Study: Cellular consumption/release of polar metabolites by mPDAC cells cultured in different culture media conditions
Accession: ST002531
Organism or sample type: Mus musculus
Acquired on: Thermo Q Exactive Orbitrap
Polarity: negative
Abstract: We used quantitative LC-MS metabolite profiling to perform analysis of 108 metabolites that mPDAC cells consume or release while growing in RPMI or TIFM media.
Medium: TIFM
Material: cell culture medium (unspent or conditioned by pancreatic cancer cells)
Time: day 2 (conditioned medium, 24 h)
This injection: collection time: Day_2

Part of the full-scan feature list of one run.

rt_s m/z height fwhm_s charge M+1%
118 353.218 3.4e5 16 - -
118 700.444 3.3e5 13 1 54
118 303.235 3.0e5 15 - -
119 255.235 1.4e8 20 1 17
119 325.187 1.7e7 15 1 19
119 265.150 6.7e6 13 1 13
119 311.171 5.6e6 15 1 19
119 275.171 3.0e6 13 1 20
119 374.248 2.3e6 15 1 25
119 293.182 1.8e6 14 1 17
119 309.177 1.0e6 14 1 20
119 713.582 8.9e5 12 1 49
119 356.284 7.9e5 19 1 24
119 303.202 7.6e5 15 1 13
119 685.552 7.5e5 15 1 53
119 436.249 7.4e5 15 1 17
119 375.315 7.3e5 15 1 23
119 283.140 4.8e5 12 - -
119 367.246 4.7e5 20 - -
119 340.206 4.2e5 10 - -
119 724.607 3.8e5 13 - -
119 299.311 3.8e5 14 - -
119 637.884 3.4e5 16 - -
119 373.172 2.9e5 14 - -
120 297.155 3.0e6 13 1 23
120 667.539 1.6e6 14 - -
120 269.124 7.6e5 14 1 19
120 372.278 6.8e5 17 - -
120 269.250 5.6e5 14 - -
120 273.129 5.1e5 15 - -
120 321.213 3.6e5 17 1 25
120 400.310 3.6e5 17 - -
120 423.937 3.3e5 19 - -
122 227.204 3.0e6 17 1 17
122 365.250 1.5e6 21 - -
122 297.296 7.7e5 16 - -
122 395.278 6.2e5 19 - -
122 295.280 6.2e5 14 - -
122 281.251 5.2e5 20 - -
122 420.300 3.9e5 23 - -
122 373.281 3.8e5 17 - -
122 659.553 3.6e5 15 - -
122 666.542 3.5e5 15 - -
122 255.108 3.5e5 8 - -
122 371.283 3.1e5 16 - -
122 429.198 2.8e5 26 - -
123 241.219 3.0e5 15 - -
125 248.082 5.8e5 14 - -
125 205.161 5.3e5 17 - -
130 96.970 7.6e5 45 - -
132 498.293 2.8e5 14 - -
133 217.054 7.3e5 8 - -
133 157.125 4.7e5 12 1 15
137 230.999 2.9e5 9 - -
139 143.109 2.6e5 11 1 9
144 391.289 5.6e5 14 1 27
146 187.009 2.2e6 10 1 7
149 297.137 2.9e5 8 1 13
150 237.126 8.2e5 39 1 13
150 188.953 3.7e5 8 1 9
150 207.014 2.7e5 10 1 12
151 129.057 1.3e7 8 1 6
151 182.047 2.9e5 11 1 11
155 84.010 1.2e6 49 - -
156 116.929 1.1e6 10 - -
156 96.971 5.4e5 6 - -
156 89.025 3.1e5 17 - -
159 172.959 1.2e6 39 - -
162 96.971 4.7e5 10 - -
164 116.929 9.2e5 18 - -
164 149.002 4.2e5 15 1 5
165 172.993 4.8e5 12 1 7
170 100.986 5.0e5 81 - -
174 94.981 4.0e6 30 - -
175 96.971 5.5e5 21 - -
176 115.041 3.5e5 15 1 6
182 75.009 1.5e6 4 - -
182 129.057 5.2e5 18 - -
185 75.009 5.9e6 4 - -
186 96.971 5.0e5 15 - -
192 75.009 1.5e7 7 - -
198 75.009 1.9e7 10 - -
202 76.013 4.2e5 5 - -
205 104.000 1.5e6 65 - -
208 94.981 3.4e6 7 - -
211 115.041 2.5e6 5 1 5
211 237.126 7.4e5 16 1 14
211 135.972 5.0e5 14 - -
211 89.025 4.1e5 7 - -
211 133.088 3.9e5 6 - -
211 139.065 3.7e5 7 - -
213 75.009 1.2e7 13 - -
213 121.042 5.4e6 7 1 6
213 127.062 1.1e6 6 - -
213 241.085 6.5e5 7 1 10
213 125.037 3.3e5 6 - -
214 178.052 2.8e5 7 1 9
215 121.031 7.7e5 8 1 5
216 94.981 3.8e6 14 - -
220 84.010 7.6e5 11 - -
220 123.903 5.5e5 14 - -
221 105.937 3.3e5 16 - -
226 75.009 7.3e6 12 - -
226 116.929 6.7e5 28 - -
229 94.981 3.9e6 7 - -
231 124.992 5.0e5 11 - -
231 96.971 4.6e5 6 - -
235 96.971 4.9e5 7 - -
235 100.986 4.5e5 15 - -
238 183.068 1.7e6 13 1 9
238 100.987 4.4e5 11 - -
240 104.000 1.4e6 39 - -
242 96.971 4.4e5 16 - -
243 75.009 3.1e6 6 - -
249 137.037 6.1e5 12 1 6
250 100.986 4.9e5 25 - -
255 94.981 4.2e6 23 - -
255 116.929 7.4e5 13 - -
256 96.971 4.4e5 4 - -
257 192.035 4.2e5 29 1 10
260 116.929 7.8e5 10 - -
261 111.021 2.1e7 12 1 5
261 104.000 1.5e6 11 - -
261 96.971 4.6e5 18 - -
266 89.025 1.3e6 7 1 1
268 161.047 5.1e6 15 1 5
268 204.068 4.1e5 15 1 15
271 116.930 6.7e5 41 - -
276 100.986 4.4e5 7 - -
277 104.000 1.4e6 65 - -
277 84.010 9.2e5 81 - -
277 242.015 3.2e5 15 1 10
282 96.971 4.9e5 4 - -
283 103.041 7.7e5 13 1 4
283 100.986 4.7e5 13 - -
286 96.971 4.5e5 12 - -
288 227.999 3.0e5 16 1 9
293 87.009 2.2e6 15 1 2
293 178.052 8.7e5 16 1 10
294 100.986 4.6e5 6 - -
299 100.986 4.9e5 38 - -
301 110.977 5.1e5 7 - -
309 112.053 2.9e6 14 1 4
311 94.981 5.0e6 6 - -
311 218.105 1.9e6 16 1 9
311 115.071 5.4e5 13 1 5
311 227.136 2.9e5 16 - -
313 96.971 4.9e5 36 - -
315 94.981 4.8e6 5 - -
319 94.981 5.0e6 4 - -
320 82.955 3.1e5 14 - -
322 94.981 5.0e6 5 - -
324 327.027 8.0e5 11 1 9
327 164.073 4.6e6 17 1 9
328 243.064 5.7e6 17 1 9
328 94.981 5.3e6 8 - -
328 306.061 1.1e6 14 1 10
328 408.145 6.3e5 16 - -
328 130.052 3.7e5 17 1 7
330 111.021 3.9e6 17 1 4
330 495.121 2.7e5 12 1 22
331 279.041 3.4e5 14 1 11
334 104.000 1.4e6 7 - -
337 94.981 5.5e6 6 - -
337 142.052 6.4e5 6 - -
342 195.908 3.6e5 56 - -
343 194.908 2.3e6 152 - -
343 148.072 1.5e6 7 - -
343 104.000 1.5e6 11 - -
343 142.052 1.3e6 6 1 7
343 272.885 5.2e5 37 - -
345 94.981 5.3e6 6 - -
346 94.051 1.9e6 11 - -
346 148.072 1.6e6 10 - -
348 103.041 1.8e6 17 - -
348 142.052 1.4e6 10 - -
348 107.054 1.2e6 17 - -
348 84.010 1.1e6 54 - -
348 172.959 1.0e6 37 - -
348 120.048 2.8e5 14 - -
352 92.035 5.1e5 15 - -
354 293.054 3.8e5 14 1 10
355 135.032 1.3e7 18 1 5
355 89.025 3.5e6 4 - -
355 140.049 4.4e5 15 - -
355 157.014 3.1e5 19 - -
361 130.088 6.7e6 5 - -
362 92.035 1.2e7 7 - -
363 94.981 6.2e6 23 - -
364 270.977 6.0e5 13 - -
364 366.966 3.7e5 14 - -
365 89.025 1.3e8 6 - -
365 288.988 9.7e5 13 - -
365 187.050 3.9e5 5 - -
368 89.013 3.4e5 8 - -
369 130.088 1.7e7 13 1 6
369 89.021 3.5e5 18 - -
370 94.981 5.8e6 5 - -
370 89.016 3.8e5 18 - -
371 92.035 4.6e7 8 - -
